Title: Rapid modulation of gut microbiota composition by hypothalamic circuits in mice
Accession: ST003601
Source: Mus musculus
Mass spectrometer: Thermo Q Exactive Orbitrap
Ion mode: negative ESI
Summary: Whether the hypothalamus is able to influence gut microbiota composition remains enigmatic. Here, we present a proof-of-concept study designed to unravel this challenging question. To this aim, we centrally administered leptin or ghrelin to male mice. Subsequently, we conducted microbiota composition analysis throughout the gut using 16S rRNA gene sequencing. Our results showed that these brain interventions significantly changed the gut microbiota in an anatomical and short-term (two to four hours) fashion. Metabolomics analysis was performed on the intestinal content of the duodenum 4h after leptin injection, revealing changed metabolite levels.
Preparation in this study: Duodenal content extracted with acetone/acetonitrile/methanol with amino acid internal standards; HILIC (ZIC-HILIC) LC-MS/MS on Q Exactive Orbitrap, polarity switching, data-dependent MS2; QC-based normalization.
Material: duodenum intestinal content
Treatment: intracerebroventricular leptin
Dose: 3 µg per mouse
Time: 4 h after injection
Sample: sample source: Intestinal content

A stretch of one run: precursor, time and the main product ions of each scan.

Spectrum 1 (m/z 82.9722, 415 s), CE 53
53.3715 (int. 100); 56.2612 (int. 95); 77.3886 (int. 93); 53.6969 (int. 89); 70.9279 (int. 88); 52.9304 (int. 86); 59.1001 (int. 86)

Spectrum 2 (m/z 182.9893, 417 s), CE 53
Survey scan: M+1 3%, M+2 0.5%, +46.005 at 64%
68.9958 (int. 100); 112.9870 (int. 22)

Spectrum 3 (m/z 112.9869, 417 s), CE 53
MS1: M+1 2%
68.9958 (int. 100); 91.9935 (int. 4); 112.9869 (int. 4); 91.9873 (int. 3)

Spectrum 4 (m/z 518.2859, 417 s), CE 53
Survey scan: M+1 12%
518.2884 (int. 100); 81.9537 (int. 66); 79.9578 (int. 19); 83.9579 (int. 11); 82.9614 (int. 9); 108.9779 (int. 8); 83.9531 (int. 5); 126.0047 (int. 4)
80.9656 (int. 3); 106.9824 (int. 3)

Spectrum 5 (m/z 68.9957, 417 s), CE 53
63.8426 (int. 100); 58.8664 (int. 88); 59.1601 (int. 85)

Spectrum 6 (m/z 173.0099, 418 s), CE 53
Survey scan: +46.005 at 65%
91.9928 (int. 100); 91.9878 (int. 46); 59.0137 (int. 36); 52.0729 (int. 30)

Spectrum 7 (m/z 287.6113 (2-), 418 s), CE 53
96.9609 (int. 100); 79.9577 (int. 80); 150.3248 (int. 12); 80.9660 (int. 11); 162.2539 (int. 10); 330.0512 (int. 10); 177.4444 (int. 10); 123.2381 (int. 10)
119.8158 (int. 9); 136.5787 (int. 9)

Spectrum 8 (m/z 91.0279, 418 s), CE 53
71.5427 (int. 100); 79.8353 (int. 94); 83.7868 (int. 90); 74.0489 (int. 82)

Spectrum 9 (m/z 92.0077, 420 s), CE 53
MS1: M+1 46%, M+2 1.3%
91.9889 (int. 100)

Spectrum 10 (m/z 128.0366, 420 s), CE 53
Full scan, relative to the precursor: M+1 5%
128.0367 (int. 100); 91.9934 (int. 41); 91.9884 (int. 34); 68.9568 (int. 23); 82.0647 (int. 19)

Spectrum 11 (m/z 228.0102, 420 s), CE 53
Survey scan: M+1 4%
79.9578 (int. 100); 121.0309 (int. 17); 119.0516 (int. 16); 143.0513 (int. 12); 228.0107 (int. 10); 91.9904 (int. 10); 145.0672 (int. 8); 189.0561 (int. 7)
130.0435 (int. 6); 148.0546 (int. 5)

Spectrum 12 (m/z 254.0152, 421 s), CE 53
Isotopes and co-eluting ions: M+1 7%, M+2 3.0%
61.9884 (int. 100); 91.9897 (int. 3); 85.0848 (int. 2); 234.0581 (int. 2); 109.9771 (int. 2); 128.0556 (int. 2); 115.8582 (int. 1); 50.0601 (int. 1)

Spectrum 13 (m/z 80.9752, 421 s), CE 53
72.6966 (int. 100); 65.5731 (int. 69)

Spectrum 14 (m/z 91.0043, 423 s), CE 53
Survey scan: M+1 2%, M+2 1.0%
79.4314 (int. 100); 54.3638 (int. 84); 56.4660 (int. 81)

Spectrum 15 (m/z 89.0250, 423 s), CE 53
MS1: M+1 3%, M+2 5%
89.0251 (int. 100); 71.0140 (int. 3); 87.0093 (int. 2); 83.9433 (int. 2)

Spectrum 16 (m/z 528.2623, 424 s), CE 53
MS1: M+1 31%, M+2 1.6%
79.9577 (int. 100); 528.2634 (int. 62); 80.9656 (int. 13); 106.9822 (int. 8); 124.0086 (int. 5); 214.2216 (int. 1); 113.1219 (int. 1)

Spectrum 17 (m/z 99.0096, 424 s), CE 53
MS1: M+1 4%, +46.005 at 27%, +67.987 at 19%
71.0141 (int. 100); 57.8079 (int. 36); 72.9544 (int. 35); 83.9381 (int. 35); 52.5448 (int. 34); 51.4505 (int. 29)

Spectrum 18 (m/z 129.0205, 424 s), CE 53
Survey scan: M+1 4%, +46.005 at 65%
84.9439 (int. 100); 91.9910 (int. 60); 67.0191 (int. 44); 106.6739 (int. 36); 102.6727 (int. 31); 126.5659 (int. 30); 54.5193 (int. 22); 56.6690 (int. 20)

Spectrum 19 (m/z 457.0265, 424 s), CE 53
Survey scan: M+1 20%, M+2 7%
297.1142 (int. 100); 107.0513 (int. 70); 377.0718 (int. 53); 253.1242 (int. 41); 121.0314 (int. 33); 119.0515 (int. 31); 79.9578 (int. 27); 189.0566 (int. 24)
91.9916 (int. 23); 133.0678 (int. 19)

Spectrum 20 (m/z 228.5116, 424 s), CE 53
68.9959 (int. 100); 112.9870 (int. 30); 79.9578 (int. 29); 182.9895 (int. 8); 189.0569 (int. 4); 119.0515 (int. 3); 121.0311 (int. 3); 143.0511 (int. 2)
106.0438 (int. 2); 130.0433 (int. 2)

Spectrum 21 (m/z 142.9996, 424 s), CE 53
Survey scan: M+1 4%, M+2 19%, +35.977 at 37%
91.9916 (int. 100); 89.9235 (int. 87); 143.0017 (int. 83); 93.8626 (int. 80)

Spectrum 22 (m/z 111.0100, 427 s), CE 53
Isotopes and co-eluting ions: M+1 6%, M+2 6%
83.0144 (int. 100); 55.0188 (int. 54); 111.0103 (int. 49); 91.9890 (int. 44); 93.9358 (int. 35); 63.9150 (int. 31)

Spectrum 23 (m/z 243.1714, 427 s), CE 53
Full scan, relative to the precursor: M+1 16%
91.9921 (int. 100); 243.1708 (int. 82); 236.9415 (int. 60); 118.1192 (int. 54); 218.0943 (int. 49); 97.9694 (int. 46)

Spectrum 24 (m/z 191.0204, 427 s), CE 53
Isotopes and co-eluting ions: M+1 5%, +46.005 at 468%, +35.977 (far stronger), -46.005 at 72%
112.9897 (int. 100); 91.9923 (int. 98); 71.0142 (int. 93); 59.0137 (int. 50); 91.9871 (int. 44); 72.9934 (int. 43); 86.0802 (int. 37)

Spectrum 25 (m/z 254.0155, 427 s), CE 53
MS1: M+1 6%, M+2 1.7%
61.9884 (int. 100); 91.9906 (int. 11); 58.9044 (int. 5); 77.8779 (int. 4)

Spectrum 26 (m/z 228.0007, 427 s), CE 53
79.9578 (int. 100); 119.0517 (int. 17); 121.0313 (int. 12); 189.0570 (int. 11); 130.0444 (int. 9); 143.0518 (int. 9); 118.0411 (int. 8); 147.0468 (int. 6)
131.0509 (int. 6); 215.2601 (int. 6)

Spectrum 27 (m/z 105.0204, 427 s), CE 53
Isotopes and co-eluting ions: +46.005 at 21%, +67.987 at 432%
105.0207 (int. 100); 59.0138 (int. 79); 72.9932 (int. 63); 90.1277 (int. 30); 56.9398 (int. 25)

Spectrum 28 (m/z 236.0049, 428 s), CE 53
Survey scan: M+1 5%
61.9883 (int. 100); 91.9892 (int. 12); 97.0200 (int. 8); 90.7605 (int. 7); 76.3330 (int. 6)

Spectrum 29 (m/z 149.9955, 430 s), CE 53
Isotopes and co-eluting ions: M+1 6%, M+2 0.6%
149.9956 (int. 100); 105.9802 (int. 34); 79.9677 (int. 29); 82.2178 (int. 28); 51.1369 (int. 27); 85.8532 (int. 26)

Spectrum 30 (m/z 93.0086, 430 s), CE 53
65.0146 (int. 100); 93.0104 (int. 69); 65.9986 (int. 31); 67.9590 (int. 24)

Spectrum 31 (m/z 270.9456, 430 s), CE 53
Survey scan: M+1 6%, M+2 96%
78.9192 (int. 100); 91.9935 (int. 2); 91.9889 (int. 1)

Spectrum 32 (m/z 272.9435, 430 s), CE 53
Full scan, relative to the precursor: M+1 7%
80.9173 (int. 100); 78.9193 (int. 2); 91.9923 (int. 1)

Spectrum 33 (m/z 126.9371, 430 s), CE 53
82.9467 (int. 100); 91.9907 (int. 15); 80.9173 (int. 14); 83.0790 (int. 10)

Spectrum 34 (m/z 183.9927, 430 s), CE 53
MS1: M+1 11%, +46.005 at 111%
68.9959 (int. 100); 69.9993 (int. 52); 113.9904 (int. 14); 91.9903 (int. 14); 112.9874 (int. 13); 126.1422 (int. 6); 161.9884 (int. 6); 56.0649 (int. 5)
69.0795 (int. 5); 52.0125 (int. 5)

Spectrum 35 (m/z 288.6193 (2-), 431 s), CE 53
96.9611 (int. 100); 79.9578 (int. 75); 91.9920 (int. 24); 480.2790 (int. 15); 419.9622 (int. 9); 174.2721 (int. 8); 84.3340 (int. 7); 89.5021 (int. 7)
55.5062 (int. 6); 58.2795 (int. 6)

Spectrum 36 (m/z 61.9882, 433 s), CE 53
61.9883 (int. 100)

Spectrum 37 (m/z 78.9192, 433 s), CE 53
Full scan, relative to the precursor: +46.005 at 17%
78.9192 (int. 100)

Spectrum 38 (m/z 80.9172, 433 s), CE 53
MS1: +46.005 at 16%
80.9173 (int. 100)

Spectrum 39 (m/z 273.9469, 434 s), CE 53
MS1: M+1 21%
80.9173 (int. 100); 239.4625 (int. 3); 91.9896 (int. 2); 111.4068 (int. 2); 74.8049 (int. 2); 76.7076 (int. 2); 109.0851 (int. 2); 140.4715 (int. 2)
53.2500 (int. 2)

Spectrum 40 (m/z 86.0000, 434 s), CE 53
86.0003 (int. 100); 55.6776 (int. 9); 55.3396 (int. 8); 53.8969 (int. 8); 56.4591 (int. 8)

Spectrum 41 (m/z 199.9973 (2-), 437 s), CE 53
79.9578 (int. 100); 121.0310 (int. 52); 119.0512 (int. 23); 240.0792 (int. 9); 91.9900 (int. 8); 57.9755 (int. 6); 100.7356 (int. 6); 151.4246 (int. 6)
320.0374 (int. 5); 93.0356 (int. 5)

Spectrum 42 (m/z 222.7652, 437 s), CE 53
78.9192 (int. 100); 80.9172 (int. 78); 222.7656 (int. 67); 150.8493 (int. 5)

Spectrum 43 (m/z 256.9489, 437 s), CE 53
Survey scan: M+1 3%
80.9173 (int. 100); 87.0094 (int. 20); 91.9910 (int. 14); 78.9193 (int. 12); 162.1342 (int. 6); 154.2033 (int. 6); 178.1522 (int. 6); 57.0857 (int. 5)

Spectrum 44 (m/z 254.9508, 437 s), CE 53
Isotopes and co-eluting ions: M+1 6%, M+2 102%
78.9192 (int. 100); 80.9173 (int. 94); 91.9925 (int. 46); 61.9883 (int. 41); 87.0095 (int. 16); 207.0913 (int. 7)

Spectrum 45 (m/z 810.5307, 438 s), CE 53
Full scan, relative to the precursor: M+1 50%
78.9594 (int. 100); 283.2650 (int. 11); 91.9926 (int. 10); 810.5357 (int. 10); 152.9968 (int. 5); 96.9706 (int. 3); 263.7515 (int. 2); 688.7383 (int. 2)
90.0635 (int. 1)

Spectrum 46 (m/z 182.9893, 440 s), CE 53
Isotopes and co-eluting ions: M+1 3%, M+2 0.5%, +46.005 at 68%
68.9958 (int. 100); 112.9870 (int. 24)

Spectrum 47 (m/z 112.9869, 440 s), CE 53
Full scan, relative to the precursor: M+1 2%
68.9959 (int. 100); 112.9871 (int. 4); 91.9909 (int. 1)

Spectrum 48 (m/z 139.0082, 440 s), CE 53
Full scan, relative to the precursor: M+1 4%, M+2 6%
80.9656 (int. 100); 91.9912 (int. 3); 79.9577 (int. 2)

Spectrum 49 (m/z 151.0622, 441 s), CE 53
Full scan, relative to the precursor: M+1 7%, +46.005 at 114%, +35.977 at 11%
91.9889 (int. 100); 71.0141 (int. 39); 59.0137 (int. 32); 85.8995 (int. 28)

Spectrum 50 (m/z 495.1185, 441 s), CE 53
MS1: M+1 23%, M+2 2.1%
91.9925 (int. 100); 348.0875 (int. 49); 58.0297 (int. 43); 349.0929 (int. 39); 79.9577 (int. 38); 481.2978 (int. 35); 352.1572 (int. 31); 74.0249 (int. 28)

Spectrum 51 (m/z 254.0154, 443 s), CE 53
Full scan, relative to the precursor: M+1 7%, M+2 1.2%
61.9883 (int. 100)

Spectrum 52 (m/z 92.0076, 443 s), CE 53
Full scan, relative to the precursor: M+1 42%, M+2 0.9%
81.0884 (int. 100); 78.0170 (int. 94); 81.0571 (int. 93); 73.0134 (int. 89); 71.0598 (int. 80); 67.0340 (int. 80); 60.9393 (int. 79); 55.9902 (int. 64)

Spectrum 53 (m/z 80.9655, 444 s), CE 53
80.9656 (int. 100); 76.3810 (int. 3); 66.9316 (int. 2)

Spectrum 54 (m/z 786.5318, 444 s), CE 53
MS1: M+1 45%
78.9594 (int. 100); 283.2643 (int. 15); 786.5327 (int. 11); 152.9969 (int. 7); 91.9915 (int. 4); 279.2335 (int. 3); 96.9706 (int. 2); 735.3914 (int. 1)

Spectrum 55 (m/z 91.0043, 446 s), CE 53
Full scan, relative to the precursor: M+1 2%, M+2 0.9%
76.6808 (int. 100); 59.2634 (int. 86); 79.2949 (int. 83); 86.5009 (int. 82); 66.4283 (int. 81); 74.5634 (int. 77); 55.0428 (int. 68)

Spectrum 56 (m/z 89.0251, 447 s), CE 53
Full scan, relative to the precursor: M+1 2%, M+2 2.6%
89.0251 (int. 100); 71.0140 (int. 3); 87.0094 (int. 2); 65.4511 (int. 1); 56.5882 (int. 1)

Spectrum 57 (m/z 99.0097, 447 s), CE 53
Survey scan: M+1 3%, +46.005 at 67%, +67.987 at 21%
71.0140 (int. 100); 62.7280 (int. 31); 58.4889 (int. 28); 75.9902 (int. 28)

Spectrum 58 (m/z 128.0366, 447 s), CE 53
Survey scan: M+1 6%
128.0363 (int. 100); 91.9895 (int. 21); 91.9941 (int. 21); 50.1570 (int. 14)

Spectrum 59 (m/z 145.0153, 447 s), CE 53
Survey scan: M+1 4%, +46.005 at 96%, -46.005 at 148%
103.6660 (int. 100); 133.0641 (int. 100); 135.6860 (int. 95); 68.8317 (int. 87); 54.6854 (int. 80)

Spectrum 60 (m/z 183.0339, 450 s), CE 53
68.9959 (int. 100); 112.9871 (int. 28); 80.9656 (int. 5)

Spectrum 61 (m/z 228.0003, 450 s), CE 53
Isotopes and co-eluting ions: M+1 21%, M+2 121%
91.9917 (int. 100); 97.6893 (int. 52); 62.6615 (int. 47); 87.5612 (int. 47); 82.0549 (int. 43); 52.5793 (int. 41); 71.0136 (int. 40)

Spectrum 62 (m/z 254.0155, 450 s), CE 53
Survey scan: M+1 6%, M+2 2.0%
61.9884 (int. 100); 78.9195 (int. 4); 199.3168 (int. 4); 86.4024 (int. 4); 62.9853 (int. 4); 137.2655 (int. 3); 190.4238 (int. 3)

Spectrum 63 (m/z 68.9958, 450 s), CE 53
69.0095 (int. 100)

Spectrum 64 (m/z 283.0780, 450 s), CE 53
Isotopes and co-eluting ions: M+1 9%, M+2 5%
61.9883 (int. 100); 91.9909 (int. 4); 123.8831 (int. 3); 148.5967 (int. 3); 90.5245 (int. 3); 55.3516 (int. 3); 51.5881 (int. 2); 50.8044 (int. 2)

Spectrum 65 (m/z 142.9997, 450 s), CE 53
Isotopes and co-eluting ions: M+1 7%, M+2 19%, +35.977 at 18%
91.9942 (int. 100); 91.9877 (int. 83); 53.0031 (int. 31); 70.6249 (int. 24); 76.6187 (int. 23); 86.6880 (int. 23); 86.4121 (int. 22); 60.8015 (int. 22)

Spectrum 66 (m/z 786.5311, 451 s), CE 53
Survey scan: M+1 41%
78.9595 (int. 100); 91.9928 (int. 11); 283.2632 (int. 9); 284.2667 (int. 4); 152.9969 (int. 4); 687.1976 (int. 2); 771.8451 (int. 2); 72.8952 (int. 2)

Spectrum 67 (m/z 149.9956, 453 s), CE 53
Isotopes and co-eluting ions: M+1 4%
149.9959 (int. 100); 106.0057 (int. 67); 53.0067 (int. 36); 55.9031 (int. 28)

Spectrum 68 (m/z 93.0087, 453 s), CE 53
65.0145 (int. 100); 93.0103 (int. 93); 81.0387 (int. 36)

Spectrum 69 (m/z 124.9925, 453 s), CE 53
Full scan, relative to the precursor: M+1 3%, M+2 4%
79.9578 (int. 100); 124.9928 (int. 35); 94.9818 (int. 14); 106.9822 (int. 5); 96.9612 (int. 5); 91.9919 (int. 1); 61.9884 (int. 1)

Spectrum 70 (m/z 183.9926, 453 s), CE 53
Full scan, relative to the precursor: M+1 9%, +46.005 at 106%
68.9958 (int. 100); 69.9991 (int. 51); 113.9905 (int. 27); 91.9885 (int. 20); 112.9874 (int. 9); 179.9166 (int. 6)

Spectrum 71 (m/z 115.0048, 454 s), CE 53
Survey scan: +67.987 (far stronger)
91.9927 (int. 100); 59.2385 (int. 38); 106.3275 (int. 37); 56.3957 (int. 33)

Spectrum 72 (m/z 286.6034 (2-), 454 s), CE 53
96.9611 (int. 100); 79.9578 (int. 54); 476.2502 (int. 23); 80.9655 (int. 8); 124.0086 (int. 7); 332.1044 (int. 6); 139.0874 (int. 6); 91.9929 (int. 5)
106.9820 (int. 5); 211.9208 (int. 5)

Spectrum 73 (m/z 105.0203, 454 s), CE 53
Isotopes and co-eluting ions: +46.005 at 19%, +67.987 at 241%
105.0206 (int. 100); 75.0090 (int. 40); 59.0138 (int. 33); 72.9932 (int. 32)

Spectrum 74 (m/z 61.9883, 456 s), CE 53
61.9883 (int. 100)

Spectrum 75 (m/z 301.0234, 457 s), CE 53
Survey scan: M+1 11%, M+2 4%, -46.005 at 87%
79.9577 (int. 100); 124.9927 (int. 33); 94.9817 (int. 20); 91.9917 (int. 9); 106.9821 (int. 6); 158.9105 (int. 2)

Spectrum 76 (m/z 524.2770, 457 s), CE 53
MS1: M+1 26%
78.9594 (int. 100); 524.2786 (int. 93); 59.0137 (int. 10); 421.5137 (int. 7); 79.9574 (int. 7); 208.9635 (int. 7); 91.9896 (int. 6); 79.9133 (int. 5)
86.0205 (int. 5)

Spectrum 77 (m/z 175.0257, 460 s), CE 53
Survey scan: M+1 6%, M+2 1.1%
88.0128 (int. 100); 87.0095 (int. 99); 116.0084 (int. 41); 91.9885 (int. 29); 91.9936 (int. 25); 94.8915 (int. 19); 73.0003 (int. 18); 51.9821 (int. 18)

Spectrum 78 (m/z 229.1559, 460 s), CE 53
68.9959 (int. 100); 112.9871 (int. 30); 182.9896 (int. 8); 71.0141 (int. 1)

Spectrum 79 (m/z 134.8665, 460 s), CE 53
134.8668 (int. 100); 91.9928 (int. 19); 92.0266 (int. 15); 65.0145 (int. 8); 91.9876 (int. 6); 89.0253 (int. 5); 66.0099 (int. 5); 93.9810 (int. 4)

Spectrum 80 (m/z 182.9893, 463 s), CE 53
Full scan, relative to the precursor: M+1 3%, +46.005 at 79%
68.9958 (int. 100); 112.9871 (int. 25)

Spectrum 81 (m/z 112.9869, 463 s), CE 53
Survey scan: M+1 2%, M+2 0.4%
68.9958 (int. 100); 112.9869 (int. 4); 91.9901 (int. 2)

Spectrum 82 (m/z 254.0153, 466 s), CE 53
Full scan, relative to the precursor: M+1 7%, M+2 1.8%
61.9884 (int. 100)

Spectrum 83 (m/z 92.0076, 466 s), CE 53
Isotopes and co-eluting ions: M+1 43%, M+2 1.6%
79.6874 (int. 100); 60.4723 (int. 71)

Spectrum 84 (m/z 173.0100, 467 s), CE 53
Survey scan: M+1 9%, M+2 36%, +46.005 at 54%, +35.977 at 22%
112.9895 (int. 100); 143.0000 (int. 59); 91.9923 (int. 45); 71.0139 (int. 38); 59.0137 (int. 36); 127.8529 (int. 31); 139.1760 (int. 29); 50.9760 (int. 28)
96.0964 (int. 28)

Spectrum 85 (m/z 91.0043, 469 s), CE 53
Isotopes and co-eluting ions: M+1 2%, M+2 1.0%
75.5873 (int. 100); 58.0850 (int. 78)

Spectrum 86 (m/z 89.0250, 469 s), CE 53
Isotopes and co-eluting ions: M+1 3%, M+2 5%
89.0251 (int. 100); 71.0141 (int. 2); 84.0008 (int. 2); 75.0179 (int. 2)

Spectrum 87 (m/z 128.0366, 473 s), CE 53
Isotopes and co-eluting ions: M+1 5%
128.0366 (int. 100); 91.9941 (int. 43); 91.9879 (int. 21); 96.8749 (int. 13)

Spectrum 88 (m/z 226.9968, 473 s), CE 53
71.0142 (int. 100); 91.9933 (int. 94); 112.9894 (int. 92); 91.9885 (int. 61); 169.9649 (int. 51)

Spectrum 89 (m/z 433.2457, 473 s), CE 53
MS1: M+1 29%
433.2469 (int. 100); 116.0730 (int. 71); 73.0410 (int. 52); 78.9594 (int. 29); 108.9810 (int. 21); 354.9175 (int. 19); 237.8167 (int. 19); 84.9758 (int. 18)
91.9923 (int. 16)

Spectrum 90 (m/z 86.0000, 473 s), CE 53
86.0002 (int. 100); 60.2544 (int. 8); 78.4930 (int. 8); 54.0089 (int. 8); 58.0960 (int. 7); 59.5074 (int. 7)

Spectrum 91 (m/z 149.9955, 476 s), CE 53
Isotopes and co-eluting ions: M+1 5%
149.9956 (int. 100); 106.0062 (int. 63); 80.9658 (int. 49); 129.0599 (int. 29); 52.9028 (int. 28); 122.0014 (int. 27)

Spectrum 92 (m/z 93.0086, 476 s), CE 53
93.0103 (int. 100); 65.0145 (int. 38); 70.0455 (int. 31); 79.1115 (int. 31)

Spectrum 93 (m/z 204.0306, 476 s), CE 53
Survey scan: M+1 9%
160.0416 (int. 100); 116.0520 (int. 65); 131.0391 (int. 35); 159.0334 (int. 21); 91.0198 (int. 18); 204.0308 (int. 10); 132.0476 (int. 10); 186.8810 (int. 9)
137.1327 (int. 9); 105.0768 (int. 8)

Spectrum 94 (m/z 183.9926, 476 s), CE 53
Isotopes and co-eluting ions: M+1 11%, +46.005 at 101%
68.9958 (int. 100); 69.9992 (int. 61); 91.9902 (int. 26); 112.9870 (int. 14); 113.9902 (int. 13); 81.0677 (int. 7); 162.8878 (int. 6)

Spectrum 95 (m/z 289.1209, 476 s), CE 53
96.9610 (int. 100); 79.9577 (int. 89); 68.9958 (int. 8); 87.0095 (int. 8); 80.9653 (int. 7); 91.9926 (int. 7); 106.9821 (int. 5); 95.9531 (int. 5)
289.1214 (int. 3); 175.0257 (int. 3)

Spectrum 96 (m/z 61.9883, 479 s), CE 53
61.9883 (int. 100)

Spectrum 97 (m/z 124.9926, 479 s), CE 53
80.9656 (int. 100); 96.9611 (int. 6); 79.9579 (int. 3); 61.9883 (int. 2)

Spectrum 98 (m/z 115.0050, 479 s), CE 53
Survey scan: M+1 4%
87.0097 (int. 100); 91.9902 (int. 49); 89.9638 (int. 29); 71.4497 (int. 29); 57.2928 (int. 22)

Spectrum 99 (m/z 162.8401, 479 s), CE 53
162.8410 (int. 100); 91.9909 (int. 26); 68.6108 (int. 13); 53.6440 (int. 13)

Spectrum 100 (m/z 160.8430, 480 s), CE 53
160.8435 (int. 100); 56.0247 (int. 14); 113.9954 (int. 13); 80.0585 (int. 12)
